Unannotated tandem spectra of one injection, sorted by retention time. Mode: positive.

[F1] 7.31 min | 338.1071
(338.109,1.00)
(187.811,0.83)
(212.144,0.68)
(262.106,0.63)
(336.249,0.51)
(276.937,0.50)
(318.153,0.49)
(175.110,0.46)
(184.173,0.40)
(200.943,0.40)
(283.168,0.40)
(187.114,0.37)
(292.139,0.37)
(296.963,0.30)

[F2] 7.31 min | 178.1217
(178.120,1.00)
(91.052,0.31)
(119.047,0.31)
(165.993,0.29)
(158.048,0.29)
(153.954,0.27)
(150.057,0.26)
(171.074,0.11)
(172.194,0.06)
(121.863,0.03)

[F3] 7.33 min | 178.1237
(161.062,1.00)
(178.121,0.98)
(119.049,0.45)
(91.050,0.38)
(101.099,0.26)
(107.052,0.25)
(138.000,0.21)
(155.934,0.19)

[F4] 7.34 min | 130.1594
(130.162,1.00)
(111.015,0.61)
(99.015,0.47)
(126.965,0.44)
(114.979,0.38)
(100.979,0.16)

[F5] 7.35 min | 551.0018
(527.994,1.00)
(160.994,0.58)
(537.482,0.52)
(472.803,0.48)
(229.071,0.47)
(484.130,0.46)
(487.166,0.43)
(526.994,0.40)
(185.795,0.38)
(244.160,0.38)
(391.976,0.38)
(414.885,0.37)
(308.735,0.36)
(436.805,0.36)

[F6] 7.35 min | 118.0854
(118.086,1.00)
(103.959,0.09)

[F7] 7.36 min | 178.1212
(178.120,1.00)
(119.051,0.44)
(137.923,0.40)
(130.965,0.39)
(151.092,0.36)
(151.116,0.33)
(160.059,0.27)
(115.978,0.23)

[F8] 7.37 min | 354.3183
(331.303,1.00)
(354.317,0.95)
(332.310,0.35)
(313.288,0.28)
(107.052,0.20)
(332.995,0.19)
(338.334,0.17)
(127.090,0.17)
(259.813,0.17)
(147.113,0.17)
(100.070,0.16)
(230.141,0.16)
(143.093,0.15)
(203.891,0.15)

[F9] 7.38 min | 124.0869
(124.087,1.00)
(123.090,0.47)
(124.040,0.42)
(123.051,0.25)

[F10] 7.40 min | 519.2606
(519.261,1.00)
(364.163,0.17)
(307.099,0.16)
(475.304,0.16)
(476.300,0.15)
(363.171,0.13)
(251.038,0.12)
(235.113,0.10)
(477.288,0.09)
(446.279,0.08)
(419.246,0.07)
(199.128,0.07)
(275.180,0.07)
(482.557,0.07)

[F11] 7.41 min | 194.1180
(177.025,1.00)
(177.102,0.95)
(194.114,0.82)
(135.002,0.80)
(167.068,0.79)
(109.067,0.55)
(135.042,0.39)

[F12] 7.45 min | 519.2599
(519.260,1.00)
(363.160,0.17)
(475.283,0.12)
(307.106,0.11)
(356.686,0.11)
(302.901,0.11)
(308.132,0.10)
(386.063,0.10)
(251.079,0.10)
(221.132,0.10)
(476.318,0.09)
(127.048,0.09)
(512.779,0.09)
(379.281,0.09)

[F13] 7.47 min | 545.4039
(545.403,1.00)
(199.124,0.09)
(385.306,0.09)
(477.001,0.09)
(283.261,0.08)
(528.834,0.08)
(539.092,0.07)
(139.105,0.07)
(234.805,0.07)
(265.143,0.07)
(280.824,0.07)
(426.521,0.07)
(453.344,0.06)
(517.092,0.06)

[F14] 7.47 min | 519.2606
(519.260,1.00)
(307.109,0.52)
(251.033,0.46)
(503.236,0.45)
(475.305,0.39)
(419.242,0.38)
(363.171,0.36)
(140.134,0.35)
(321.242,0.35)
(513.311,0.35)
(515.362,0.32)
(190.120,0.31)
(394.195,0.30)
(476.319,0.29)

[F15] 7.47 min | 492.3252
(419.228,1.00)
(363.178,0.92)
(251.048,0.78)
(475.296,0.48)
(409.062,0.47)
(175.011,0.44)
(251.013,0.44)
(477.276,0.44)
(377.125,0.43)
(187.006,0.40)
(265.136,0.39)
(81.038,0.38)
(227.818,0.38)
(236.967,0.37)

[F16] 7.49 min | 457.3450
(457.349,1.00)
(370.284,0.15)
(283.271,0.14)
(383.229,0.14)
(80.943,0.12)
(321.880,0.12)
(443.155,0.11)
(411.797,0.11)
(370.904,0.11)
(334.894,0.10)
(393.370,0.10)
(397.890,0.10)
(389.014,0.10)
(241.051,0.09)

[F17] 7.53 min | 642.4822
(642.476,1.00)
(108.081,0.54)
(89.058,0.52)
(515.692,0.43)
(108.864,0.40)
(558.280,0.38)
(81.033,0.38)
(283.184,0.38)
(625.427,0.36)
(286.923,0.31)
(412.216,0.31)
(135.097,0.30)
(376.318,0.30)
(519.246,0.30)

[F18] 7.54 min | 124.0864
(124.088,1.00)
(124.036,0.39)
(123.948,0.19)
(123.087,0.13)

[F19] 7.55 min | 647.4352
(647.444,1.00)
(425.296,0.57)
(506.502,0.46)
(313.279,0.43)
(307.908,0.42)
(285.195,0.39)
(287.945,0.39)
(108.098,0.38)
(629.560,0.38)
(189.042,0.38)
(489.244,0.38)
(281.238,0.37)
(521.936,0.33)
(624.071,0.32)

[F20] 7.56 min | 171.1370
(171.135,1.00)
(154.962,0.27)
(111.858,0.18)
(147.951,0.18)

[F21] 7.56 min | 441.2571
(441.261,1.00)
(117.053,0.37)
(390.757,0.32)
(186.930,0.32)
(251.199,0.27)
(417.228,0.25)
(238.905,0.25)
(345.021,0.24)
(373.839,0.24)
(351.349,0.23)
(421.408,0.23)
(387.107,0.22)
(397.232,0.22)
(205.036,0.21)

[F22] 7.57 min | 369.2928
(369.294,1.00)
(129.057,0.49)
(328.234,0.45)
(351.237,0.44)
(350.258,0.42)
(308.672,0.35)
(155.949,0.34)
(345.113,0.32)
(282.990,0.32)
(288.224,0.31)
(283.783,0.27)
(161.132,0.25)
(367.188,0.25)
(228.113,0.25)

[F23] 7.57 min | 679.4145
(326.016,1.00)
(425.279,0.92)
(188.097,0.87)
(533.120,0.85)
(304.794,0.74)
(677.483,0.74)
(372.257,0.71)
(503.330,0.71)
(445.925,0.69)
(158.967,0.67)
(177.112,0.67)
(512.915,0.67)
(520.846,0.65)
(311.273,0.64)

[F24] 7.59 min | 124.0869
(124.086,1.00)
(97.074,0.16)
(87.521,0.14)
(97.721,0.13)

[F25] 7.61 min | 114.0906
(114.093,1.00)
(102.589,0.15)

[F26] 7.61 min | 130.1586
(130.157,1.00)
(111.022,0.46)
(82.984,0.38)
(120.023,0.29)
(126.965,0.24)
(89.041,0.20)
(99.977,0.20)
(100.026,0.15)

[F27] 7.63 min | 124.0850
(124.086,1.00)
(113.036,0.33)
(91.027,0.31)
(77.102,0.31)
(100.031,0.24)

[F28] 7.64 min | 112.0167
(110.014,1.00)
(97.012,0.87)
(100.009,0.81)
(109.019,0.79)
(106.014,0.68)
(87.997,0.66)
(104.962,0.56)
(98.001,0.13)

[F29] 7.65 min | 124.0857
(124.087,1.00)
(91.027,0.17)
(113.038,0.15)
(96.052,0.15)
(102.139,0.12)
(115.965,0.05)
(107.110,0.05)

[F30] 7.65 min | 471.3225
(471.327,1.00)
(235.189,0.18)
(433.031,0.14)
(256.016,0.11)
(323.296,0.11)
(337.091,0.11)
(469.320,0.11)
(335.206,0.11)
(431.135,0.11)
(432.808,0.11)
(425.273,0.10)
(192.987,0.10)
(419.663,0.10)
(153.003,0.09)

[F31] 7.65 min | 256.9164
(251.910,1.00)
(216.995,0.85)
(204.146,0.83)
(103.016,0.82)
(255.122,0.76)
(115.970,0.59)
(103.073,0.58)
(152.947,0.45)
(213.888,0.41)
(170.186,0.40)
(244.871,0.40)
(254.219,0.22)
(167.052,0.17)

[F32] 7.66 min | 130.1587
(130.157,1.00)
(111.019,0.14)
(115.959,0.13)
(117.887,0.10)

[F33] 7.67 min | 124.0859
(124.087,1.00)
(113.947,0.19)
(82.022,0.14)

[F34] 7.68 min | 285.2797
(285.283,1.00)
(240.884,0.53)
(243.920,0.53)
(111.121,0.51)
(242.129,0.48)
(255.098,0.47)
(163.144,0.45)
(76.006,0.44)
(137.133,0.43)
(113.053,0.40)
(269.116,0.40)
(261.903,0.39)
(142.020,0.36)
(260.855,0.33)

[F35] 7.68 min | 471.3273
(469.335,1.00)
(411.090,0.59)
(191.015,0.53)
(220.866,0.47)
(258.855,0.39)
(459.221,0.36)
(235.961,0.35)
(218.095,0.34)
(464.968,0.34)
(187.022,0.33)
(357.231,0.33)
(244.840,0.32)
(261.025,0.32)
(426.303,0.32)

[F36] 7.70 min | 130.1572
(130.158,1.00)
(112.960,0.48)
(115.963,0.39)
(110.943,0.04)

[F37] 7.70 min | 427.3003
(427.296,1.00)
(393.118,0.33)
(231.061,0.29)
(398.310,0.29)
(362.276,0.26)
(293.220,0.25)
(254.159,0.24)
(363.760,0.22)
(294.215,0.22)
(365.830,0.22)
(425.249,0.22)
(90.976,0.19)
(241.836,0.19)
(384.456,0.19)

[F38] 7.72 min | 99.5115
(88.003,1.00)
(97.012,0.92)
(86.943,0.65)

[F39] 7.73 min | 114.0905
(114.090,1.00)
(102.010,0.37)

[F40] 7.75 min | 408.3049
(250.178,1.00)
(221.172,0.55)
(244.079,0.41)
(297.244,0.31)
(196.031,0.30)
(220.996,0.29)
(212.761,0.29)
(164.098,0.28)
(81.027,0.27)
(222.178,0.26)
(266.179,0.26)
(406.200,0.26)
(277.135,0.25)
(301.129,0.25)

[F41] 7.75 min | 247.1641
(124.087,1.00)
(111.119,0.39)
(162.908,0.39)
(229.149,0.33)
(199.997,0.30)
(164.121,0.29)
(189.110,0.29)
(245.095,0.08)

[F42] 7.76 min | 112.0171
(97.008,1.00)
(88.004,0.87)
(89.000,0.42)
(97.999,0.41)
(89.961,0.41)
(97.025,0.39)
(110.017,0.39)
(100.012,0.38)
(98.012,0.34)
(109.018,0.34)
(101.006,0.33)
(83.060,0.30)
(107.025,0.16)
(107.099,0.14)

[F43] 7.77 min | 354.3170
(331.304,1.00)
(313.291,0.57)
(354.315,0.48)
(332.303,0.38)
(113.072,0.29)
(331.214,0.24)
(349.312,0.24)
(147.123,0.23)
(331.355,0.21)
(77.003,0.21)
(349.339,0.21)
(98.101,0.18)
(303.068,0.18)
(167.106,0.18)

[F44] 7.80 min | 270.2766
(270.279,1.00)
(171.944,0.13)
(81.067,0.13)
(234.196,0.13)
(209.029,0.12)
(242.910,0.10)
(229.211,0.09)
(107.850,0.08)

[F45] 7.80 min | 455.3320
(455.331,1.00)
(295.089,0.14)
(310.880,0.14)
(156.938,0.13)
(387.115,0.12)
(155.024,0.11)
(195.247,0.11)
(212.046,0.10)
(367.208,0.09)
(95.087,0.09)
(414.378,0.09)
(271.132,0.09)
(417.269,0.09)
(355.336,0.08)

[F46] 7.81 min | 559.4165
(559.416,1.00)
(241.969,0.42)
(323.165,0.36)
(226.949,0.27)
(263.153,0.26)
(276.114,0.25)
(319.942,0.25)
(251.076,0.23)
(460.935,0.23)
(271.129,0.21)
(227.117,0.18)
(413.113,0.18)
(391.457,0.17)
(154.962,0.17)

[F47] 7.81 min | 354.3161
(331.298,1.00)
(354.316,0.84)
(333.306,0.23)
(332.311,0.17)
(269.266,0.16)
(313.286,0.16)
(131.086,0.14)
(219.177,0.14)
(89.047,0.14)
(114.081,0.14)
(77.004,0.14)
(99.064,0.14)
(313.349,0.14)
(117.074,0.14)

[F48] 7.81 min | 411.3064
(411.303,1.00)
(267.189,0.10)
(220.167,0.09)
(140.061,0.09)
(284.296,0.08)
(295.188,0.08)
(396.294,0.08)
(177.001,0.08)
(147.113,0.07)
(389.222,0.06)
(95.031,0.06)
(370.323,0.06)
(390.199,0.06)
(221.180,0.06)

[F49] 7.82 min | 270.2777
(113.127,1.00)
(183.209,0.83)
(141.954,0.80)
(212.999,0.67)
(226.097,0.67)
(189.129,0.62)
(150.940,0.56)
(245.974,0.53)
(252.135,0.38)
(155.071,0.29)

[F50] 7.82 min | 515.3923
(515.388,1.00)
(299.057,0.11)
(399.788,0.10)
(360.847,0.10)
(243.933,0.09)
(134.094,0.09)
(317.919,0.09)
(200.071,0.09)
(209.101,0.08)
(275.252,0.08)
(490.876,0.08)
(221.123,0.08)
(509.414,0.08)
(187.136,0.07)

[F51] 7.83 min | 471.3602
(471.363,1.00)
(125.037,0.10)
(384.963,0.10)
(121.024,0.09)
(431.247,0.09)
(188.103,0.09)
(172.113,0.08)
(272.154,0.08)
(295.034,0.08)
(199.169,0.08)
(307.148,0.07)
(359.855,0.07)
(426.825,0.07)
(451.395,0.07)

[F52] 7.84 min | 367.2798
(367.284,1.00)
(109.100,0.26)
(249.208,0.26)
(365.134,0.24)
(365.233,0.23)
(135.120,0.22)
(351.323,0.22)
(325.327,0.21)
(365.290,0.21)
(162.992,0.19)
(228.191,0.19)
(298.057,0.19)
(231.131,0.18)
(173.121,0.17)

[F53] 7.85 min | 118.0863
(118.086,1.00)
(87.512,0.19)

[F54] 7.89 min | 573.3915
(573.396,1.00)
(248.995,0.16)
(446.210,0.15)
(527.997,0.15)
(321.929,0.14)
(480.998,0.14)
(536.987,0.13)
(322.821,0.13)
(539.497,0.13)
(551.517,0.13)
(231.004,0.13)
(405.283,0.12)
(172.016,0.12)
(306.305,0.12)

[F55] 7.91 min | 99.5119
(97.009,1.00)
(89.002,0.66)
(88.005,0.49)
(79.020,0.48)

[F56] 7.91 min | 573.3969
(573.390,1.00)
(537.499,0.42)
(89.058,0.40)
(536.983,0.33)
(571.208,0.31)
(285.027,0.28)
(459.267,0.28)
(539.520,0.28)
(540.490,0.28)
(184.896,0.27)
(525.697,0.27)
(555.234,0.27)
(277.916,0.26)
(350.827,0.22)

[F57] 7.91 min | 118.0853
(118.088,1.00)
(79.902,0.09)

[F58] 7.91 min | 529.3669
(529.368,1.00)
(396.336,0.11)
(205.038,0.10)
(526.007,0.10)
(168.138,0.10)
(146.901,0.09)
(265.168,0.09)
(412.252,0.09)
(174.043,0.09)
(284.178,0.09)
(359.315,0.08)
(360.997,0.08)
(368.312,0.08)
(457.250,0.08)

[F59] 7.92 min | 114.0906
(114.093,1.00)
(107.711,0.26)

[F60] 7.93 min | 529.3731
(529.369,1.00)
(270.000,0.25)
(505.396,0.22)
(367.284,0.22)
(177.101,0.19)
(526.427,0.19)
(185.118,0.17)
(364.747,0.17)
(509.386,0.17)
(343.004,0.16)
(401.275,0.16)
(374.942,0.16)
(390.764,0.16)
(248.089,0.14)

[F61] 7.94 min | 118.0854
(118.085,1.00)
(98.959,0.21)
(112.977,0.08)

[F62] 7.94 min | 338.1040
(277.013,1.00)
(335.108,0.87)
(336.150,0.80)
(184.880,0.73)
(185.159,0.73)
(294.761,0.73)
(219.056,0.67)
(125.088,0.57)
(336.340,0.52)

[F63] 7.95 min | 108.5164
(99.899,1.00)
(88.003,0.88)
(85.897,0.70)
(98.012,0.64)

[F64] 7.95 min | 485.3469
(485.347,1.00)
(461.191,0.19)
(197.057,0.17)
(176.948,0.15)
(276.335,0.15)
(482.298,0.14)
(229.047,0.13)
(447.387,0.13)
(87.043,0.13)
(126.033,0.12)
(101.061,0.12)
(367.188,0.12)
(116.053,0.11)
(297.247,0.11)

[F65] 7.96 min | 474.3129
(362.182,1.00)
(474.309,0.72)
(270.860,0.59)
(307.112,0.56)
(363.197,0.53)
(226.117,0.50)
(269.857,0.50)
(226.946,0.50)
(109.065,0.46)
(429.436,0.43)
(251.048,0.42)
(418.273,0.42)
(313.267,0.41)
(472.342,0.37)

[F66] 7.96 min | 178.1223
(178.124,1.00)
(135.927,0.66)
(153.158,0.38)
(163.091,0.25)
(160.968,0.22)
(119.049,0.11)
(144.088,0.10)
(144.110,0.08)

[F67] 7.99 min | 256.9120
(202.997,1.00)
(95.087,0.90)
(233.897,0.88)
(139.981,0.85)
(171.983,0.82)
(217.227,0.80)
(194.983,0.73)
(235.885,0.72)
(211.884,0.70)
(176.874,0.67)
(251.903,0.67)
(90.968,0.60)
(192.871,0.55)
(215.901,0.53)

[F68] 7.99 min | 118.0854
(118.087,1.00)
(75.925,0.28)
(99.971,0.27)

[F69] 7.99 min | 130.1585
(130.157,1.00)
(111.019,0.62)
(122.021,0.25)
(124.966,0.21)
(101.940,0.20)
(116.972,0.20)
(88.003,0.19)
(109.023,0.19)
(104.918,0.17)
(111.092,0.06)
(100.050,0.03)

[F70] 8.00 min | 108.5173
(98.015,1.00)
(87.006,0.23)

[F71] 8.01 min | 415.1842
(415.184,1.00)
(172.112,0.47)
(116.057,0.29)
(333.785,0.29)
(370.942,0.26)
(278.918,0.26)
(411.844,0.24)
(199.082,0.24)
(356.262,0.24)
(210.079,0.23)
(397.414,0.22)
(80.952,0.21)
(355.190,0.21)
(355.268,0.21)

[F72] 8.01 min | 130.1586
(99.515,1.00)
(130.156,0.93)
(108.517,0.44)
(111.018,0.25)
(85.252,0.23)
(104.529,0.09)
(99.003,0.08)
(99.585,0.05)

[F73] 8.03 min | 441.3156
(441.313,1.00)
(153.092,0.49)
(222.082,0.43)
(436.492,0.39)
(155.118,0.36)
(421.343,0.35)
(107.965,0.34)
(356.930,0.31)
(195.169,0.29)
(324.907,0.27)
(190.902,0.26)
(316.209,0.26)
(400.196,0.24)
(439.250,0.24)

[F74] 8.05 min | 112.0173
(109.019,1.00)
(89.004,0.80)
(88.022,0.75)
(92.003,0.62)
(96.892,0.62)
(110.018,0.59)
(98.010,0.58)
(100.014,0.54)
(97.011,0.46)
(97.885,0.46)
(101.007,0.41)
(107.013,0.40)
(108.851,0.24)
(90.953,0.08)

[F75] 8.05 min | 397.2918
(397.288,1.00)
(372.199,0.21)
(309.273,0.20)
(363.321,0.19)
(203.145,0.18)
(200.865,0.18)
(367.185,0.18)
(395.257,0.17)
(381.305,0.17)
(395.320,0.15)
(395.368,0.15)
(255.121,0.14)
(345.745,0.14)
(394.073,0.14)

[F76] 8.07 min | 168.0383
(108.998,1.00)
(122.107,0.96)
(123.073,0.77)

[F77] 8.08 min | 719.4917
(719.491,1.00)
(715.517,0.46)
(133.090,0.30)
(344.740,0.29)
(233.181,0.28)
(602.201,0.26)
(381.728,0.26)
(293.707,0.25)
(686.803,0.25)
(432.280,0.24)
(710.844,0.23)
(115.081,0.22)
(264.890,0.22)
(369.241,0.22)

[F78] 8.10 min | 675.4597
(675.467,1.00)
(385.224,0.20)
(94.876,0.19)
(220.128,0.18)
(108.089,0.18)
(239.141,0.18)
(545.359,0.16)
(672.654,0.16)
(610.198,0.16)
(513.333,0.15)
(235.159,0.15)
(332.211,0.15)
(322.218,0.14)
(540.361,0.14)

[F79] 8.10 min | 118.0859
(118.087,1.00)
(115.474,0.04)

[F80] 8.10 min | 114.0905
(114.089,1.00)
(102.008,0.39)
(96.043,0.32)

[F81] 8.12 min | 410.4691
(410.472,1.00)
(323.172,0.32)
(184.883,0.30)
(365.940,0.26)
(187.147,0.25)
(201.017,0.25)
(216.928,0.24)
(391.346,0.22)
(296.128,0.22)
(172.116,0.21)
(375.308,0.21)
(346.152,0.21)
(199.172,0.19)
(276.957,0.19)

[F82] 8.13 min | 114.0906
(114.089,1.00)
(108.015,0.32)
(90.002,0.32)
(99.045,0.19)

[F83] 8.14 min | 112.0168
(110.015,1.00)
(88.004,0.98)
(106.014,0.89)
(109.022,0.70)
(97.008,0.68)
(107.012,0.67)
(101.011,0.54)
(100.016,0.47)
(103.935,0.32)
(109.090,0.32)
(97.999,0.16)
(101.099,0.11)

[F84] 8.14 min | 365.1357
(365.137,1.00)
(233.115,0.32)
(135.113,0.29)
(149.021,0.29)
(158.971,0.28)
(320.871,0.27)
(323.894,0.26)
(97.066,0.24)
(348.315,0.23)
(251.918,0.22)
(107.967,0.22)
(185.898,0.22)
(331.035,0.22)
(148.092,0.22)

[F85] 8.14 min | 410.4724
(410.471,1.00)
(219.215,0.22)
(246.863,0.18)
(116.051,0.15)
(342.272,0.15)
(249.959,0.14)
(290.795,0.14)
(408.279,0.14)
(187.090,0.12)
(382.937,0.12)
(228.152,0.11)
(349.823,0.10)
(408.347,0.09)
(235.833,0.09)

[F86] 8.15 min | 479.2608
(479.267,1.00)
(477.348,0.62)
(387.295,0.39)
(204.982,0.35)
(228.227,0.35)
(459.370,0.35)
(324.997,0.33)
(320.853,0.31)
(463.410,0.31)
(267.264,0.31)
(438.839,0.30)
(461.862,0.30)
(133.085,0.29)
(244.841,0.28)

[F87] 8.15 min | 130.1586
(130.156,1.00)
(111.021,0.44)
(120.029,0.18)
(109.019,0.15)
(116.985,0.15)
(108.056,0.13)
(126.974,0.12)
(124.877,0.12)
(99.871,0.07)

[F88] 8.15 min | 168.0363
(151.012,1.00)
(84.955,0.39)
(168.036,0.37)

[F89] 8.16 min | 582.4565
(582.454,1.00)
(549.308,0.54)
(283.282,0.40)
(470.687,0.37)
(541.217,0.34)
(580.028,0.34)
(280.904,0.33)
(427.881,0.33)
(95.081,0.30)
(203.063,0.30)
(337.125,0.28)
(342.780,0.28)
(297.224,0.27)
(353.301,0.27)

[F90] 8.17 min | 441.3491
(441.354,1.00)
(289.840,0.36)
(125.129,0.34)
(377.986,0.32)
(275.140,0.31)
(192.168,0.27)
(311.147,0.27)
(385.014,0.24)
(242.845,0.24)
(387.135,0.24)
(239.951,0.23)
(294.130,0.23)
(400.233,0.21)
(216.911,0.20)

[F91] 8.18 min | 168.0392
(168.039,1.00)
(109.073,0.73)
(151.077,0.70)
(124.086,0.54)
(125.086,0.47)
(121.967,0.44)
(148.947,0.43)
(139.035,0.40)
(151.009,0.37)
(123.959,0.30)
(152.928,0.26)
(143.038,0.19)
(139.964,0.17)

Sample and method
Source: Homo sapiens
Instrument: maXis
Study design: Forensic study of skin chemistry from swabs of volunteers' hands (fingers and palm) and of their personal objects such as phones, keys and wallets. Samples come from many healthy volunteers, analysed by LC-MS/MS.
Material: skin swab, pinky finger
Method: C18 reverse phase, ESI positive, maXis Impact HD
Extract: ethanol-water (1:1)
Title: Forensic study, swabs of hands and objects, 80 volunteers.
